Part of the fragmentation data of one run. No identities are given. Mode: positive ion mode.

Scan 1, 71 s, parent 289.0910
90.977 6
123.044 13
127.040 2
133.019 1
135.045 3
139.039 19
143.119 1
147.046 3
151.075 5
165.057 3
177.046 3
209.120 1
221.074 3
230.084 3
231.063 1
231.084 13
232.089 2
259.091 3
259.115 56
271.122 3
273.097 1
289.089 100

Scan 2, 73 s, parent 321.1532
86.060 4
87.045 4
89.061 2
220.130 4
241.147 1
265.193 3
277.101 3
280.175 9
303.093 3
303.108 5
303.141 100
304.145 17
305.151 2
321.153 57

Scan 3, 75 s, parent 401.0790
87.045 2
138.876 2
140.068 30
141.073 2
163.029 3
173.095 1
189.045 2
207.057 9
233.069 18
251.084 9
259.087 3
277.095 27
299.199 5
309.867 2
321.087 4
321.122 77
322.132 15
401.078 100

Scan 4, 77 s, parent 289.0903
90.977 6
95.050 1
109.066 1
123.044 20
127.040 1
135.046 3
139.039 31
147.044 5
151.041 3
151.077 4
165.057 7
207.068 4
209.119 2
212.073 1
220.937 1
230.084 4
231.083 11
259.090 3
259.115 58
265.962 1
271.122 3
289.089 100

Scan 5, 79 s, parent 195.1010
89.060 78
93.071 14
95.050 16
105.070 12
107.086 35
109.065 21
123.081 14
131.086 18
133.086 20
135.044 25
135.080 24
137.060 28
149.096 38
151.039 11
151.075 23
153.091 14
160.050 14
161.054 11
162.057 34
177.091 36
179.069 20
195.104 100

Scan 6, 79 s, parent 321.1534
86.061 9
87.045 8
89.060 4
139.040 1
206.096 1
220.131 6
223.136 1
265.193 4
277.098 1
280.175 21
303.092 4
303.109 4
303.141 100
304.144 16
305.149 3
321.153 64

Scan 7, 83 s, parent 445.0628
130.051 3
140.068 5
147.078 3
192.079 4
239.960 2
239.983 41
240.985 4
241.981 15
254.002 5
256.000 1
271.967 3
272.009 100
273.012 13
274.007 34
282.004 5
284.005 1
319.139 1
365.149 5
381.019 1
413.041 6
415.047 4
445.068 2

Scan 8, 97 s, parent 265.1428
95.050 42
105.070 42
109.065 44
119.086 57
121.065 44
135.080 100
145.101 35
147.080 44
157.101 35
159.080 41
159.117 49
161.096 60
165.091 55
175.075 100
175.111 56
187.112 68
201.127 55
203.106 76
211.112 37
217.122 35
229.122 41
247.133 75

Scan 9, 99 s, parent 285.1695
89.060 58
90.063 27
91.065 4
99.045 3
109.066 2
125.061 2
133.086 21
134.089 19
135.092 4
139.041 3
161.062 3
177.113 3
178.115 5
221.063 2
225.091 8
239.063 2
240.156 2
253.085 15
254.090 4
257.074 3
267.161 7
285.172 100

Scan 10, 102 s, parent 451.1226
89.060 5
123.044 1
125.000 5
133.086 3
139.039 1
142.938 2
169.026 2
177.112 1
195.060 1
213.051 1
239.086 1
243.120 1
265.102 1
283.112 1
287.146 1
327.200 2
331.172 19
332.175 3
371.165 3
372.168 1
372.259 1
451.122 100

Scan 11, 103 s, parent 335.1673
303.141 100
304.145 18
305.146 2
335.167 45

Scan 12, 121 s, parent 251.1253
81.070 4
85.066 3
93.071 3
95.050 5
99.044 6
107.087 3
109.066 5
111.081 3
121.066 2
123.081 5
125.060 4
135.082 3
149.098 3
159.083 3
169.124 2
175.114 3
191.107 3
193.085 3
233.118 5
235.097 4
235.136 3
251.125 100

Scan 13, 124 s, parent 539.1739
89.060 4
125.000 2
133.086 3
142.940 1
151.040 1
155.071 1
169.028 1
177.114 1
181.049 19
182.055 2
199.061 1
219.102 2
239.090 1
281.135 1
283.155 1
325.096 1
415.254 2
419.144 1
419.224 18
420.228 4
460.312 2
539.174 100

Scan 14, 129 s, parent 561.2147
89.060 2
399.140 2
481.262 100
482.265 28
483.268 4

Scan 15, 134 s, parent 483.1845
87.045 74
137.060 100
335.101 47
351.147 60

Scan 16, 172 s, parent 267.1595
81.070 17
97.065 19
99.044 42
101.060 18
109.065 20
119.086 17
121.101 18
123.081 27
125.060 40
125.096 22
127.075 17
149.096 22
163.112 19
167.106 19
189.127 23
191.106 33
207.138 19
209.117 100
231.138 34
245.069 25
249.148 62
267.162 50

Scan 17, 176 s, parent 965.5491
309.214 1
965.549 100

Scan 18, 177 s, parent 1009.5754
1009.575 100

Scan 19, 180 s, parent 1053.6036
1053.601 100

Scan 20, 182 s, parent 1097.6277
1097.628 100

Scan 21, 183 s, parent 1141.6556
1141.654 100

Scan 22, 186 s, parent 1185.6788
1185.681 100

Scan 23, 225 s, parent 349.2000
93.070 4
95.051 3
95.086 4
99.044 7
101.060 8
107.086 5
109.065 5
119.086 3
123.081 4
125.096 7
135.080 3
149.096 4
167.109 3
175.076 4
183.102 4
205.122 3
209.120 3
233.115 3
293.173 3
315.195 3
333.211 7
349.198 100

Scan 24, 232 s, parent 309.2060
81.070 40
93.070 45
95.086 57
99.044 68
99.081 51
107.086 67
109.065 38
109.101 44
119.086 39
121.101 36
123.081 55
125.096 67
127.112 37
133.103 35
135.080 35
147.117 35
149.096 42
151.112 53
159.117 60
275.205 41
291.195 73
309.209 100

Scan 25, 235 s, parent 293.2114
81.070 76
93.070 75
95.050 53
95.086 100
99.044 89
99.081 65
105.070 58
107.086 84
109.101 62
119.086 67
123.081 73
125.096 65
127.112 52
133.101 62
135.080 54
137.096 55
147.117 56
149.096 66
151.112 55
206.154 63
275.205 77
293.215 79

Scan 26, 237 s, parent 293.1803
81.070 27
93.070 31
95.086 34
99.044 37
99.081 35
105.070 30
107.086 42
109.065 24
109.101 25
119.086 25
121.101 23
123.081 29
125.060 21
133.101 33
137.096 22
147.117 26
149.098 34
151.112 24
159.117 24
275.168 27
275.205 28
293.177 100

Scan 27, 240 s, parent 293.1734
81.070 27
93.070 40
95.086 46
99.044 56
99.081 33
105.070 32
107.086 46
109.065 34
109.101 30
111.081 29
119.086 30
121.101 27
123.042 37
123.081 44
125.096 30
127.112 33
133.101 31
147.117 38
149.096 34
183.101 27
275.204 26
293.177 100

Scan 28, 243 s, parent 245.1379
79.055 8
81.070 12
83.086 23
95.087 7
97.102 65
99.082 7
107.086 25
109.101 13
111.082 6
115.076 14
124.087 62
125.096 100
126.101 9
135.082 11
143.108 6
153.093 9
154.125 8
159.119 5
171.102 18
189.112 82
190.118 10
227.131 18

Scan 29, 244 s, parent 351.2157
81.070 8
85.065 6
89.060 8
93.070 8
95.050 6
95.086 14
99.044 10
99.081 5
101.060 12
107.086 12
109.065 9
109.102 6
111.081 6
121.102 6
123.081 10
125.096 7
135.080 5
149.096 6
159.119 8
167.107 7
333.205 7
351.214 100

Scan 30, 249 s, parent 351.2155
81.070 4
85.065 3
89.061 4
93.071 4
95.086 6
97.065 3
99.046 3
99.081 2
107.086 5
109.065 3
109.102 4
111.081 3
119.086 3
123.080 4
125.096 3
133.101 3
149.096 3
153.093 3
159.119 3
167.106 3
333.211 4
351.214 100

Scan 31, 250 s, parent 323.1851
81.070 46
93.070 45
95.050 53
95.086 67
99.044 61
99.081 51
105.070 38
107.087 56
109.065 52
111.081 38
119.086 41
123.081 57
125.096 38
133.101 37
135.081 46
149.096 36
151.114 35
153.093 42
167.109 36
289.184 37
307.195 40
323.188 100

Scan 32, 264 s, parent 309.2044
81.070 49
93.070 52
95.086 60
99.044 100
99.081 59
107.086 61
109.066 49
109.102 43
119.087 39
121.101 45
123.081 55
125.098 56
127.113 41
133.101 40
149.098 37
151.112 34
155.109 34
163.111 35
205.122 56
223.136 50
275.205 36
291.195 83

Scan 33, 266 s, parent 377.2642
81.070 3
93.070 3
95.086 5
99.044 3
107.086 4
109.065 2
109.101 3
121.101 3
123.081 2
123.117 2
125.096 4
127.113 2
149.098 2
163.111 2
183.174 3
209.117 4
238.216 12
240.232 32
241.235 5
274.193 100
275.196 20
276.190 28

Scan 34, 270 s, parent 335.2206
81.070 5
85.065 4
93.070 5
95.086 6
97.102 3
99.044 4
99.081 4
107.086 9
109.065 4
109.101 4
119.086 4
121.101 5
123.080 5
125.096 10
133.101 4
149.098 4
151.113 5
167.107 6
209.078 4
295.132 5
317.215 6
335.219 100

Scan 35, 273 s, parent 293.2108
81.070 56
93.070 51
95.050 41
95.086 66
99.044 35
99.081 33
107.086 72
109.065 29
109.101 41
119.086 32
121.101 70
123.081 48
125.096 53
133.101 38
135.117 33
147.117 31
149.096 33
149.132 34
151.112 41
177.164 100
275.205 53
293.215 62

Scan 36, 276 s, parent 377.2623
81.070 2
83.087 2
85.065 1
93.070 2
95.086 2
97.102 2
99.045 2
99.082 1
107.086 2
109.065 2
109.101 2
121.101 2
123.081 1
125.096 3
133.101 2
135.081 1
149.096 2
209.120 1
210.185 2
274.193 100
275.196 19
276.190 29

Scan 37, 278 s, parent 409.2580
81.070 11
93.070 10
95.050 9
95.086 16
97.065 9
99.044 18
107.086 14
109.066 10
109.102 12
119.086 8
121.101 9
123.044 11
123.081 12
125.060 8
125.096 16
127.112 8
133.101 10
135.080 9
163.114 9
205.122 9
223.132 10
409.258 100

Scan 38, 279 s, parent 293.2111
81.070 77
93.070 70
95.050 64
95.086 87
99.081 70
105.070 43
107.086 68
109.101 60
119.086 56
121.101 58
123.081 45
125.096 55
133.101 54
137.096 59
145.101 41
149.098 51
151.112 92
163.112 61
177.130 44
195.101 61
275.200 100
277.184 44

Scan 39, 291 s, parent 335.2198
81.071 7
93.070 13
95.050 6
95.086 11
99.082 6
105.070 6
107.086 9
109.066 6
109.101 7
111.082 5
119.086 6
121.101 8
123.081 8
125.098 8
133.103 6
135.082 6
147.119 5
149.096 9
151.113 5
159.119 6
317.215 6
335.219 100

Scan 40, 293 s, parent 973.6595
268.236 4
268.263 100
269.266 19
371.326 12
372.329 3

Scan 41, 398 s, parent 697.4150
85.077 1
87.045 1
87.093 2
89.061 3
110.073 1
112.088 2
117.092 2
133.088 2
485.388 2
486.386 2
529.415 2
530.421 2
573.433 20
574.435 4
617.459 100
618.369 1
618.463 43
619.467 6

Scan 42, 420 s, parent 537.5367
85.077 1
87.045 1
89.061 1
254.252 3
281.295 35
282.236 3
282.283 100
283.282 26
284.289 1
299.064 1
299.305 27
300.309 8
310.315 1
537.536 10

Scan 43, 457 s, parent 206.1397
95.061 32
97.076 37
109.076 27
110.072 41
111.092 29
112.087 35
115.964 52
122.071 36
123.092 28
124.088 45
134.071 34
137.082 100
148.087 49
161.082 67
163.098 46
164.093 54
164.120 28
165.079 27
165.113 68
179.093 48
189.113 33
206.143 76

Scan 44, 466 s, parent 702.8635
80.948 1
89.060 1
90.977 36
133.086 1
158.964 45
159.968 1
216.922 1
226.951 100
227.955 3
294.939 8
362.926 19
430.913 7

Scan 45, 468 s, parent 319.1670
80.949 1
89.061 1
90.977 5
107.062 1
149.072 2
184.862 1
184.889 14
198.841 1
213.116 1
216.853 3
217.905 1
234.860 6
244.863 3
246.860 1
252.879 3
254.846 2
256.844 7
272.855 8
273.860 2
274.854 37
297.875 3
319.166 100

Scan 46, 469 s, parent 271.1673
84.960 23
124.087 37
148.087 23
155.975 12
174.900 11
189.113 18
192.910 30
210.921 21
213.112 10
220.886 18
220.908 15
230.140 40
231.127 9
238.915 11
240.232 8
247.871 11
248.880 18
248.904 23
254.139 11
266.911 19
267.901 14
271.167 100

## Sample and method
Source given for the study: drinking fountain
Acquired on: Q Exactive
Preparation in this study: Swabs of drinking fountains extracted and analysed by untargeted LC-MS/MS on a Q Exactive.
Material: drinking fountain swab
Setting: public drinking fountain
Data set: Wide MS Course Human Habitat Group 5
Accession: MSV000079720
